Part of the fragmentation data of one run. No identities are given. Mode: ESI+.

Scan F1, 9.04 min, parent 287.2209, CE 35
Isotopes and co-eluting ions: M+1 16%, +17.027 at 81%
174.8523,55.7
187.0774,14.6
199.1782,32.0
206.9984,13.9
222.9655,18.4
225.0953,47.1
229.0398,20.4
245.8471,13.9
251.0146,19.8
268.9288,100.0

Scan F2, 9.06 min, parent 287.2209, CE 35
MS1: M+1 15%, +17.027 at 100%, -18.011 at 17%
111.0423,13.3
125.0534,27.6
174.9762,54.8
187.0251,18.0
222.8265,11.2
225.0362,100.0
242.9279,20.5
251.2201,11.6
269.1023,54.3
270.2698,15.2

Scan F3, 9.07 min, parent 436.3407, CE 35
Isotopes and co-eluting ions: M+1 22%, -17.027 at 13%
148.9683,2.3
260.0054,2.3
260.8109,3.0
390.4780,36.2
391.1100,100.0
418.9753,2.4

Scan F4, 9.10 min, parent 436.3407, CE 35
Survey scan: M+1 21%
279.0669,3.9
391.0281,100.0
417.8691,2.0

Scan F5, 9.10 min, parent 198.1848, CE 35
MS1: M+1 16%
68.9219,54.2
80.9927,46.9
82.9637,76.5
93.0222,40.5
95.0080,49.1
96.9159,100.0
107.0336,50.4
111.1083,26.3
113.9435,32.9
121.0482,40.5

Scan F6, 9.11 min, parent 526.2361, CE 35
428.3633,24.8
467.5040,100.0
484.9860,19.8
490.1187,34.1
496.8923,54.0
507.3002,34.0
508.3472,60.6

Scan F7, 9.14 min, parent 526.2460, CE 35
324.0522,27.3
427.8188,43.1
438.4548,74.8
467.0127,25.3
480.8375,50.0
497.7080,33.3
498.4925,63.4
504.0955,41.8
507.8516,100.0
509.4698,31.8

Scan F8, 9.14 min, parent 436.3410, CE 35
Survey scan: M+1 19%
148.9660,3.1
279.0656,3.0
359.3226,2.1
376.8814,2.6
391.0526,100.0
399.6535,3.9
418.9474,4.8
427.5135,2.6

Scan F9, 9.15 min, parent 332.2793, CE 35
229.2135,18.7
252.8865,37.7
255.1754,26.4
269.0579,20.5
287.1882,86.6
287.9397,83.7
291.2072,100.0
304.7477,20.7
313.9670,79.0
322.8543,22.0

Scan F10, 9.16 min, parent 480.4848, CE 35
365.8420,17.4
406.8344,71.2
415.9540,38.1
420.8741,100.0
422.9997,20.1
435.0635,16.0
443.0160,37.7
461.7648,48.4
465.9731,33.9

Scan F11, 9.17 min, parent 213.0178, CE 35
88.0028,8.0
94.8725,7.5
96.9813,6.6
109.0034,6.6
121.0560,7.5
154.8700,7.1
166.8979,100.0
177.1067,24.1
182.9724,6.7
195.0582,52.0

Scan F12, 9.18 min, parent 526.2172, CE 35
392.1232,26.0
407.2358,10.3
412.8894,10.3
450.8285,10.3
451.9193,18.6
461.9374,34.3
467.0121,100.0
482.7529,28.8
508.0993,17.8

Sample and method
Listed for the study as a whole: Petroselinum crispum, blank sample
Acquired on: LTQ-FT (Thermo Fisher Scientific)
Run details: organism: Petroselinum crispum; treatment: greenhouse grown; tissue: shoot; cultivar: Paramount
Data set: LC-MS analysis of parsley
